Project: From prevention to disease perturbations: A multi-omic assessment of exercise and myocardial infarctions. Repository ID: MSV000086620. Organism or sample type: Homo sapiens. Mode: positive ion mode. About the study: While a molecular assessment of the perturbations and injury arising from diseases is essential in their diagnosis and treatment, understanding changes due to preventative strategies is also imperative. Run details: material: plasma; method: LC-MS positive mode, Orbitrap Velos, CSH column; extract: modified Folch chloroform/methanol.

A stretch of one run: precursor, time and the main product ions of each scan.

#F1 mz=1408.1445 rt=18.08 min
m/z (Th)  Height
===================
685.624   35
686.659   34
703.756   985
704.558   999
705.452   213
706.451   37
717.631   34
718.590   39
886.768   562
887.635   701
888.547   194
889.548   36

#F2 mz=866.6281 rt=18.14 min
m/z (Th)  Height
===================
288.010   20
347.171   20
506.364   26
522.454   33
807.538   172
808.673   999
828.726   25
846.921   25
848.628   192
849.711   61

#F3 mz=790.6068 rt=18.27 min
m/z (Th)  Height
===================
184.025   999
476.263   33
478.473   21
524.329   43
526.422   65
610.619   37
628.749   20
649.482   157
662.050   59
731.519   96
732.581   241
754.589   41
755.651   26

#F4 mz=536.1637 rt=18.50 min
m/z (Th)  Height
===================
147.066   226
149.045   395
167.056   29
207.032   24
221.085   133
223.064   86
225.043   37
239.095   26
281.051   999
299.062   428
326.966   190
341.018   153
344.977   146
355.070   28
359.029   67
415.037   296

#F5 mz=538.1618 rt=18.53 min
m/z (Th)  Height
===================
147.066   391
149.045   614
151.041   181
221.084   154
223.068   96
281.051   899
282.051   453
283.048   999
299.062   410
300.062   226
301.059   460
326.966   121
328.963   219
343.015   201
346.974   181
415.036   106
416.036   125
417.035   663

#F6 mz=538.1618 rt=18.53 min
m/z (Th)  Height
===================
281.052   93
282.067   50
283.037   106
298.953   23
301.039   21
504.139   55
505.106   400
520.186   136
521.126   999

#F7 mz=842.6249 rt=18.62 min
m/z (Th)  Height
===================
184.144   60
526.373   47
658.845   20
659.523   116
771.644   21
782.657   47
783.614   845
784.703   875
804.586   999
805.714   272
813.490   40
817.888   33
824.355   24
825.623   38

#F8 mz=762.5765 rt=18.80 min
m/z (Th)  Height
===================
125.000   37
184.073   999
185.077   412
186.077   405
187.081   83

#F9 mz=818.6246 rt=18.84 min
m/z (Th)  Height
===================
184.023   999
532.384   32
758.948   23
759.593   86
760.592   335
780.544   252

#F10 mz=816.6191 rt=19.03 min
m/z (Th)  Height
===================
184.103   999
502.362   279
503.415   117
504.429   348
505.392   159
526.437   98
527.386   41
550.457   132
633.611   52
664.110   85
674.868   610
675.629   788
676.560   53
756.517   67
757.632   267
758.668   508
798.737   75
799.745   94

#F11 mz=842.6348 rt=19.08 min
m/z (Th)  Height
===================
96.120    34
124.999   54
146.982   367
163.858   28
184.073   997
261.083   28
279.045   33
348.963   37
361.769   28
468.497   29
480.045   32
515.215   33
637.522   200
659.500   999
673.182   32
783.492   107

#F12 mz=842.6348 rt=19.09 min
m/z (Th)  Height
===================
184.038   33
659.540   172
783.494   999
784.620   505

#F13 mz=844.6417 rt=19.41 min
m/z (Th)  Height
===================
184.053   302
264.330   27
464.427   22
478.453   48
528.518   64
659.638   23
661.578   216
693.527   33
747.496   22
759.520   55
784.411   124
785.586   999
786.649   504
788.621   25
806.590   960
807.576   273
815.612   21
830.700   38

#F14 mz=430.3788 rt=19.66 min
m/z (Th)  Height
===================
164.083   250
165.091   417
166.094   10
205.122   83
387.326   12
430.380   999

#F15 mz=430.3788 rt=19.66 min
m/z (Th)  Height
===================
136.164   58
163.193   86
164.116   523
165.124   999
166.100   113
175.165   34
177.109   44
191.153   41
205.122   625
219.140   55
387.382   157
401.409   102
402.434   52
411.408   90
412.411   75

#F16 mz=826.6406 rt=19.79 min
m/z (Th)  Height
===================
184.063   94
462.364   213
463.834   72
464.513   303
478.434   65
627.766   91
746.714   77
764.632   64
765.652   79
767.005   233
767.669   999
768.646   755
790.745   137
791.842   71
794.265   135
796.645   145
808.607   137
809.710   61

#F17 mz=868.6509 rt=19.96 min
m/z (Th)  Height
===================
124.110   67
160.992   69
184.073   999
199.225   63
228.085   70
254.187   82
311.267   78
314.059   78
481.668   71
490.364   104
669.538   79
756.556   83
855.736   74

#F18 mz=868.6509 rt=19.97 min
m/z (Th)  Height
===================
307.298   27
464.383   60
490.283   51
554.453   41
611.403   30
685.441   31
756.443   23
783.728   21
808.685   130
809.557   185
810.563   999
811.187   29
818.750   33
832.584   48
838.356   24
850.590   42
859.045   23

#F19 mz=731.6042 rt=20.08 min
m/z (Th)  Height
===================
184.044   999
292.282   95
607.716   40
689.688   34
713.660   180

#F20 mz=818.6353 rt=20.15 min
m/z (Th)  Height
===================
183.995   131
758.715   114
759.612   199
760.616   999

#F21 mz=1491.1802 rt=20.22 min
m/z (Th)  Height
===================
713.593   25
731.610   541
732.598   57
745.608   26
760.601   810
761.557   83
774.588   89
943.646   999
944.588   111

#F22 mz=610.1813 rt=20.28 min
m/z (Th)  Height
===================
147.066   89
149.045   149
221.084   388
225.043   21
239.095   74
266.999   215
281.051   277
285.009   232
299.062   114
326.966   52
344.977   36
355.070   999
400.984   196
415.037   104
418.995   39

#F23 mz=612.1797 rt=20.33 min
m/z (Th)  Height
===================
147.065   132
149.045   227
221.084   450
222.084   127
223.080   169
266.999   203
268.996   151
281.051   239
282.051   113
283.048   192
285.009   208
287.006   170
299.061   107
355.070   631
356.070   342
357.067   999
402.982   259
417.035   123

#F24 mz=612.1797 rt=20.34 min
m/z (Th)  Height
===================
221.080   44
223.106   21
281.072   44
283.045   34
355.111   599
356.105   397
357.051   999
357.697   44
371.094   29
373.124   54
579.067   105
595.123   55

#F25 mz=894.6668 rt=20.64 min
m/z (Th)  Height
===================
490.371   30
526.686   36
606.523   28
610.399   24
613.609   28
710.399   24
711.505   260
712.385   22
806.145   35
809.633   308
812.570   58
833.716   23
834.590   51
835.549   331
836.617   999
875.541   24
876.616   28
877.685   47

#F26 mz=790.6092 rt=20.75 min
m/z (Th)  Height
===================
125.000   33
184.073   999
185.077   411
186.078   432
187.081   94

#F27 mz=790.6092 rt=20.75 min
m/z (Th)  Height
===================
184.052   999
185.052   469
186.046   426
187.116   102
188.101   33
527.337   25

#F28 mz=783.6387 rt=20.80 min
m/z (Th)  Height
===================
184.042   999
185.054   37
724.579   119
765.755   150

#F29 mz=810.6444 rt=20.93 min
m/z (Th)  Height
===================
184.061   999
185.091   79
626.625   80
627.574   58
749.624   44
750.602   579
751.585   445
791.760   29
792.807   141

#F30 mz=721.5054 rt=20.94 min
m/z (Th)  Height
===================
146.982   28
184.073   999
185.077   213
186.078   109
280.301   28
298.182   20
371.456   20
386.445   22
551.319   34

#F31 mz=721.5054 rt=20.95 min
m/z (Th)  Height
===================
184.021   999
185.086   208
186.048   104
424.791   21
478.322   33
479.364   46
480.326   35
575.553   40
596.621   60
597.521   126
663.536   24
704.934   20

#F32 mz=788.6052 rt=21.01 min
m/z (Th)  Height
===================
184.036   999
185.017   235
185.998   90

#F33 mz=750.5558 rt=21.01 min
m/z (Th)  Height
===================
184.079   734
185.010   138
359.259   38
361.283   89
364.234   135
387.330   60
390.265   414
392.255   71
409.435   37
437.384   49
603.559   52
609.571   71
625.546   999
626.544   743
692.666   38
706.524   68
707.504   184
732.572   67

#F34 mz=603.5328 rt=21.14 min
m/z (Th)  Height
===================
133.136   26
135.112   26
137.066   27
147.096   29
149.100   31
161.104   40
163.159   40
175.121   43
177.172   30
245.184   69
249.309   49
263.199   274
267.235   154
301.221   25
319.270   308
529.485   82
547.513   50
603.541   999

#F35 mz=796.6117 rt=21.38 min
m/z (Th)  Height
===================
184.017   999
185.029   193
186.086   59
526.272   38
527.308   89
528.277   59
613.512   86
735.540   37
736.574   311
737.510   727

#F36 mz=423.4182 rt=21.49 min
m/z (Th)  Height
===================
331.354   44
333.299   27
349.378   125
351.352   37
369.366   999
369.972   27

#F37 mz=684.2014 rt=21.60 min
m/z (Th)  Height
===================
147.066   123
149.045   220
207.032   122
221.084   400
223.064   48
225.043   186
239.095   77
266.284   53
266.999   126
281.051   180
285.010   129
299.062   69
341.018   999
355.070   467
359.028   445
400.984   149
429.088   226
475.003   54

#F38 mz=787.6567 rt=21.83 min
m/z (Th)  Height
===================
184.036   999
185.078   255
186.059   82
769.644   170

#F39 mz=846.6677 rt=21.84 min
m/z (Th)  Height
===================
183.990   78
661.706   20
786.583   159
787.613   134
788.629   999

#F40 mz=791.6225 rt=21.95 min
m/z (Th)  Height
===================
125.000   35
184.073   999
185.077   330
186.077   228
187.081   27

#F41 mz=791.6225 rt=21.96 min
m/z (Th)  Height
===================
184.051   999
185.101   327
186.040   201
187.176   33
761.958   102
782.432   24
791.620   95

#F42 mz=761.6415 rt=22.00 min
m/z (Th)  Height
===================
184.094   999
184.998   182
186.010   20
742.670   160
743.679   41

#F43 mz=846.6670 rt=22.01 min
m/z (Th)  Height
===================
184.120   59
663.807   41
755.029   31
761.807   27
787.620   928
788.763   999
807.817   34
808.703   37
816.370   111
828.727   57
833.851   34
834.767   22

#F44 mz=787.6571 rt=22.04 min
m/z (Th)  Height
===================
184.046   999
185.038   220
186.067   103
769.676   240

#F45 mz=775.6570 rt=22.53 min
m/z (Th)  Height
===================
184.027   999
185.034   269
186.040   105
756.707   31
757.680   214

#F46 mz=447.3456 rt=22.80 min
m/z (Th)  Height
===================
85.115    317
99.046    293
100.128   112
141.100   999
142.124   462
149.080   65
150.062   42
167.072   22
289.137   775
290.140   999
307.192   195
308.175   320
418.307   98
419.013   49
429.430   31
430.373   32
438.391   30

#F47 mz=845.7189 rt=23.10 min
m/z (Th)  Height
===================
99.894    26
116.128   22
124.999   35
142.154   23
184.073   999
185.076   86
186.076   39
293.317   27
316.207   21
328.027   23
576.674   28
587.349   22
607.355   22
732.271   54
733.269   117
774.117   23
788.335   70
789.336   381

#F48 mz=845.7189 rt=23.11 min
m/z (Th)  Height
===================
184.120   134
530.009   58
531.100   56
607.307   107
630.650   71
631.585   45
662.485   79
733.381   44
786.709   77
788.326   207
789.359   999
790.511   106
809.624   73
815.928   116
816.698   113
827.708   303
836.423   246
837.307   75

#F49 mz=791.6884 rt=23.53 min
m/z (Th)  Height
===================
184.043   999
185.033   291
186.006   102
618.601   55
666.626   181
667.611   793
773.693   118

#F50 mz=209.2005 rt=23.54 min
m/z (Th)  Height
===================
139.100   230
149.017   999
166.989   484
182.179   307
191.050   772

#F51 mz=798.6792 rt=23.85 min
m/z (Th)  Height
===================
124.999   33
184.073   999
185.077   98
264.269   25
278.284   25
615.630   40

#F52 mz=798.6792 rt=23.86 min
m/z (Th)  Height
===================
184.044   107
185.057   12
615.787   55
618.710   117
629.782   9
636.716   23
738.793   30
739.705   211
749.655   14
755.699   9
763.673   9
765.602   41
780.715   323
781.642   29
798.676   999

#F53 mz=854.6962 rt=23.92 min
m/z (Th)  Height
===================
184.017   999
184.996   32
592.510   31
671.588   27
794.555   331
795.580   264
837.643   22

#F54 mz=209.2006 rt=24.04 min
m/z (Th)  Height
===================
139.128   266
149.002   999
166.990   575
182.225   334
191.021   865

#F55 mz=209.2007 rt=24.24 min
m/z (Th)  Height
===================
100.133   59
139.152   220
149.030   999
167.077   539
182.219   294
190.996   804

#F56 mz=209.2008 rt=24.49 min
m/z (Th)  Height
===================
139.103   289
149.035   999
151.946   35
153.147   49
166.980   621
182.223   340
191.086   771

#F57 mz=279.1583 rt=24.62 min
m/z (Th)  Height
===================
149.023   999

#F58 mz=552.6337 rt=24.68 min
m/z (Th)  Height
===================
550.630   536
552.635   999

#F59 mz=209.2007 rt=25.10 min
m/z (Th)  Height
===================
139.106   225
149.029   999
167.035   562
182.173   315
190.998   867

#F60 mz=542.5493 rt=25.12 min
m/z (Th)  Height
===================
147.825   185
149.829   200
225.005   382
243.017   375
247.253   199
256.263   776
257.266   999
283.264   298
284.268   282
284.296   301
285.298   249
311.293   355
312.296   791
341.964   199
408.870   171
500.322   856
501.328   327
521.066   180

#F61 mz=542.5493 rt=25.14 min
m/z (Th)  Height
===================
256.275   120
257.263   115
312.360   113
313.224   106
410.402   69
482.323   124
483.216   101
484.303   161
495.367   168
498.751   81
500.314   68
501.348   74
507.455   607
524.486   690
525.342   999
526.152   75
532.931   73
533.897   70

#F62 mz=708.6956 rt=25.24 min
m/z (Th)  Height
===================
227.176   67
409.425   128
411.339   84
580.479   55
581.419   216
632.150   72
632.793   545
636.670   61
648.492   165
649.477   72
650.612   999
651.799   59
652.518   59
662.737   66
663.579   577
673.555   342
690.607   845
691.627   547

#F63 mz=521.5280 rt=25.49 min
m/z (Th)  Height
===================
429.473   44
431.410   32
447.467   200
449.447   35
467.492   999
502.510   31
503.520   29
521.532   236

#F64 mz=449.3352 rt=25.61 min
m/z (Th)  Height
===================
86.119    141
100.104   156
101.098   45
141.116   917
149.028   41
289.211   476
290.187   912
291.124   999
305.236   45
308.216   269
309.114   407
351.270   53
381.371   45
389.207   142
391.164   139
393.170   112
431.287   340
432.266   140

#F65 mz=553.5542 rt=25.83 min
m/z (Th)  Height
===================
163.938   149
280.941   222
312.320   162
313.180   873
358.370   176
429.489   158
480.267   162
553.549   999

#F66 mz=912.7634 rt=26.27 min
m/z (Th)  Height
===================
911.279   6
911.663   999
912.006   7
912.107   8
912.188   8
912.271   7
912.352   7
912.662   556

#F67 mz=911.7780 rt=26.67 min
m/z (Th)  Height
===================
910.200   999

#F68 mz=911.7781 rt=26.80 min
m/z (Th)  Height
===================
910.661   999
911.021   7
911.107   9
911.189   8
911.273   7
911.354   7
911.662   720

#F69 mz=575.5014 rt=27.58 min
m/z (Th)  Height
===================
135.121   78
137.124   49
149.135   72
161.149   47
163.151   81
175.159   60
177.169   50
237.234   80
239.228   197
245.232   157
263.242   396
265.248   83
301.265   55
313.280   262
319.268   565
339.300   59
501.500   120
575.510   999

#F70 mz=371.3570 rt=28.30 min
m/z (Th)  Height
===================
149.182   262
162.199   338
189.227   297
190.198   314
203.237   292
204.231   330
215.214   304
216.238   423
230.222   364
234.240   398
243.226   520
244.235   999
258.225   621
259.251   316
260.242   751
274.268   567
288.279   639
314.293   267

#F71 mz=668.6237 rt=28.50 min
m/z (Th)  Height
===================
283.263   246
311.304   182
330.373   32
339.404   39
369.377   373
370.440   999
371.294   840
379.438   34
404.067   43
507.686   50
608.471   40
610.330   41
624.535   60
633.513   39
650.591   124
651.584   220
659.616   104
660.312   34

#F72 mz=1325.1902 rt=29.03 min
m/z (Th)  Height
===================
673.719   326
674.782   179
956.624   67
1171.296  170
1210.060  57
1216.978  61
1223.215  124
1239.730  68
1265.693  233
1267.566  105
1279.309  118
1280.089  71
1288.654  71
1289.326  58
1295.142  999
1295.913  193
1306.823  373
1308.565  76

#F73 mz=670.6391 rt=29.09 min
m/z (Th)  Height
===================
283.288   140
301.366   232
303.182   999
369.340   668
370.330   858
371.440   784
523.551   142
551.770   106
555.576   135
594.433   186
610.529   282
612.459   155
613.299   154
624.582   182
625.485   104
634.768   95
652.698   824
653.653   746

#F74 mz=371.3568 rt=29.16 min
m/z (Th)  Height
===================
135.104   326
147.126   333
149.157   311
161.144   368
162.179   325
190.182   295
204.198   383
215.188   287
216.179   420
230.211   351
234.234   407
243.218   529
244.209   999
258.243   666
259.254   294
260.258   618
274.249   535
288.276   567
